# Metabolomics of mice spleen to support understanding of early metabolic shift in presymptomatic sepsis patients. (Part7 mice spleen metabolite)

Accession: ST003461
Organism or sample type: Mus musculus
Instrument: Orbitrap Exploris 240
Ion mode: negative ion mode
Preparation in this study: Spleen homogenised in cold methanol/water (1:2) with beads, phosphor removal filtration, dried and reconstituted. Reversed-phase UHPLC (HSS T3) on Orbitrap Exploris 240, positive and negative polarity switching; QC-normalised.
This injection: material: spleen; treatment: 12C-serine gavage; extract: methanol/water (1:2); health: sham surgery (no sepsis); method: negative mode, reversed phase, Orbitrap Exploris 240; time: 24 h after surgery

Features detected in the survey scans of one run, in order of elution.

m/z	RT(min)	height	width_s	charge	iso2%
178.880	1.07	3.7e5	3	-	-
282.157	1.07	6.8e4	4	-	-
226.966	1.07	6.1e4	3	-	-
130.958	1.09	5.3e5	3	-	-
232.130	1.09	4.1e5	3	1	-
342.984	1.09	2.9e5	3	-	-
216.928	1.09	2.3e5	3	-	-
422.849	1.09	2.3e5	2	-	-
327.010	1.09	1.6e5	3	-	-
384.851	1.09	1.5e5	3	-	-
98.974	1.09	9.4e4	3	-	-
130.964	1.09	8.3e4	3	-	-
196.894	1.09	7.5e4	3	-	-
192.929	1.09	6.4e4	3	-	-
176.936	1.10	3.0e5	3	-	-
202.120	1.10	2.5e5	3	-	-
194.946	1.10	1.6e5	3	-	-
289.033	1.11	3.4e5	3	-	-
229.012	1.11	2.9e5	5	-	-
258.039	1.11	2.5e5	5	-	-
273.038	1.11	1.6e5	3	-	-
168.991	1.11	1.0e5	5	-	-
136.910	1.11	8.9e4	3	-	-
166.833	1.12	4.5e5	3	-	-
179.056	1.12	3.9e5	4	-	-
161.850	1.12	3.2e5	2	-	-
125.873	1.12	3.2e5	3	-	-
163.847	1.12	3.0e5	3	-	-
209.834	1.12	2.5e5	3	-	-
171.006	1.12	2.1e5	3	-	-
259.940	1.12	1.6e5	2	-	-
127.870	1.12	1.4e5	3	-	-
138.860	1.12	1.3e5	3	-	-
71.014	1.12	1.1e5	3	-	-
164.831	1.12	7.1e4	3	-	-
203.074	1.12	6.2e4	5	-	-
384.037	1.13	4.9e5	2	-	-
129.019	1.13	4.4e5	5	-	-
79.957	1.13	3.2e5	3	-	-
113.036	1.13	3.1e5	3	-	-
257.819	1.13	3.0e5	3	-	-
193.035	1.13	3.0e5	4	-	-
115.004	1.13	2.9e5	3	-	-
87.009	1.13	2.5e5	4	-	-
255.822	1.13	2.3e5	3	-	-
209.030	1.13	2.2e5	4	-	-
114.020	1.13	2.2e5	3	-	-
125.007	1.13	2.2e5	3	-	-
191.995	1.13	1.6e5	3	-	-
288.974	1.13	1.6e5	2	-	-
96.960	1.13	1.6e5	8	-	-
221.984	1.13	1.4e5	3	-	-
215.868	1.13	1.3e5	3	-	-
125.004	1.13	1.1e5	3	-	-
201.071	1.13	1.0e5	5	-	-
85.030	1.13	9.0e4	6	-	-
217.865	1.13	6.2e4	3	-	-
223.923	1.13	6.0e4	3	-	-
260.125	1.14	4.1e5	4	-	-
111.009	1.14	2.9e5	5	-	-
271.827	1.14	2.6e5	3	-	-
269.938	1.14	1.9e5	3	-	-
254.034	1.14	1.3e5	2	-	-
99.009	1.14	1.1e5	4	-	-
223.932	1.14	1.1e5	3	-	-
176.817	1.14	9.5e4	3	-	-
186.934	1.15	4.1e5	6	-	-
246.146	1.15	3.4e5	5	1	-
242.115	1.15	2.2e5	3	-	-
272.958	1.15	1.5e5	3	-	-
178.815	1.15	1.4e5	3	-	-
300.049	1.15	1.2e5	4	-	-
267.072	1.15	9.8e4	3	-	-
203.937	1.15	7.6e4	6	-	-
239.034	1.15	6.6e4	3	-	-
268.930	1.15	5.5e4	4	-	-
175.942	1.17	4.7e5	7	-	-
233.930	1.17	4.7e5	4	-	-
189.940	1.17	4.4e5	4	-	-
141.936	1.17	4.0e5	7	-	-
129.936	1.17	2.6e5	7	-	-
343.093	1.17	2.6e5	3	-	-
366.109	1.17	2.5e5	3	-	-
142.944	1.17	2.4e5	4	-	-
221.926	1.17	2.1e5	4	-	-
177.913	1.17	1.6e5	5	-	-
310.941	1.17	1.6e5	3	-	-
133.014	1.17	1.4e5	8	-	-
181.029	1.17	1.4e5	3	-	-
158.931	1.17	9.0e4	8	-	-
85.947	1.17	9.0e4	8	-	-
100.934	1.17	8.8e4	3	-	-
144.952	1.17	8.7e4	4	-	-
108.012	1.17	7.7e4	3	-	-
200.068	1.17	7.0e4	3	-	-
245.089	1.18	1.4e5	3	-	-
166.018	1.18	1.4e5	3	-	-
211.084	1.18	1.3e5	4	-	-
299.919	1.18	8.7e4	4	-	-
274.974	1.18	8.2e4	3	-	-
233.971	1.18	7.4e4	3	-	-
127.051	1.19	2.7e5	4	-	-
248.108	1.19	1.6e5	2	-	-
238.051	1.19	7.5e4	3	-	-
155.874	1.19	5.8e4	3	-	-
258.979	1.20	4.9e5	3	-	-
255.110	1.20	3.8e5	3	-	-
101.072	1.20	3.2e5	3	-	-
316.001	1.20	2.6e5	2	-	-
113.072	1.20	2.3e5	3	-	-
269.995	1.20	2.0e5	2	-	-
124.991	1.20	1.8e5	3	-	-
163.025	1.20	1.5e5	3	-	-
176.070	1.20	1.2e5	2	-	-
103.004	1.20	1.1e5	3	-	-
217.976	1.20	7.2e4	4	-	-
72.009	1.20	6.6e4	5	-	-
217.048	1.21	3.2e5	5	-	-
355.136	1.21	1.8e5	2	-	-
184.073	1.21	1.8e5	3	-	-
156.078	1.21	1.7e5	3	-	-
298.114	1.21	1.6e5	3	-	-
282.121	1.21	1.4e5	3	-	-
174.102	1.21	8.0e4	3	-	-
273.029	1.21	6.6e4	3	-	-
403.149	1.22	5.3e5	2	-	-
151.077	1.22	3.5e5	3	-	-
363.122	1.22	2.2e5	2	-	-
203.082	1.22	1.6e5	4	-	-
154.015	1.22	1.6e5	3	-	-
181.072	1.22	1.5e5	5	-	-
147.043	1.22	7.4e4	3	-	-
295.065	1.22	7.0e4	3	-	-
75.009	1.22	6.5e4	7	-	-
89.024	1.23	5.2e5	5	-	-
135.030	1.23	4.4e5	5	-	-
286.974	1.23	3.6e5	3	1	-
245.971	1.23	2.9e5	3	-	-
347.018	1.23	2.9e5	3	-	-
383.100	1.23	2.2e5	3	-	-
353.090	1.23	2.0e5	3	-	-
119.035	1.23	1.7e5	5	-	-
268.105	1.23	1.5e5	4	-	-
346.010	1.23	1.5e5	3	-	-
152.996	1.23	1.3e5	3	-	-
113.024	1.23	1.2e5	6	-	-
253.050	1.23	1.1e5	3	-	-
71.014	1.23	1.1e5	7	-	-
315.081	1.23	8.5e4	3	-	-
253.979	1.23	7.5e4	3	-	-
251.078	1.23	7.4e4	3	-	-
369.121	1.23	7.3e4	3	-	-
331.055	1.23	6.8e4	3	-	-
143.035	1.23	5.9e4	6	-	-
259.105	1.24	2.7e5	5	-	-
323.079	1.24	2.3e5	3	-	-
393.132	1.24	2.0e5	3	-	-
161.046	1.24	9.4e4	8	-	-
118.993	1.24	7.6e4	19	-	-
366.990	1.25	4.6e5	3	-	-
260.136	1.25	4.4e5	3	-	-
228.799	1.25	1.7e5	3	-	-
235.942	1.25	1.1e5	5	-	-
336.979	1.26	3.5e5	3	-	-
275.054	1.26	2.2e5	3	-	-
283.105	1.26	1.5e5	3	-	-
427.127	1.26	1.2e5	3	-	-
247.810	1.26	1.1e5	4	-	-
353.070	1.26	9.8e4	4	-	-
239.077	1.26	9.7e4	3	-	-
288.132	1.26	9.0e4	3	-	-
213.017	1.26	6.9e4	3	-	-
277.051	1.26	6.4e4	2	-	-
151.061	1.26	5.8e4	3	-	-
209.067	1.27	4.7e5	4	1	-
120.012	1.27	3.7e5	3	-	-
194.103	1.27	3.3e5	3	-	-
247.041	1.27	3.3e5	4	-	-
397.116	1.27	2.6e5	3	-	-
101.024	1.27	1.6e5	7	-	-
88.040	1.27	1.6e5	3	-	-
300.076	1.27	1.3e5	2	-	-
287.147	1.27	1.1e5	3	-	-
385.146	1.27	9.9e4	3	-	-
339.110	1.27	9.2e4	3	-	-
415.157	1.27	9.0e4	3	-	-
159.078	1.27	8.8e4	3	-	-
185.057	1.27	6.0e4	3	-	-
308.099	1.29	3.5e5	3	1	-
230.126	1.29	3.4e5	3	-	-
155.874	1.29	2.5e5	3	-	-
157.872	1.29	1.7e5	3	-	-
256.050	1.29	7.3e4	4	-	-
303.921	1.30	4.9e5	3	-	-
267.944	1.30	3.4e5	3	-	-
305.918	1.30	3.1e5	3	-	-
244.877	1.30	1.6e5	3	-	-
269.941	1.30	1.1e5	3	-	-
246.874	1.30	1.1e5	3	-	-
174.088	1.30	1.1e5	3	-	-
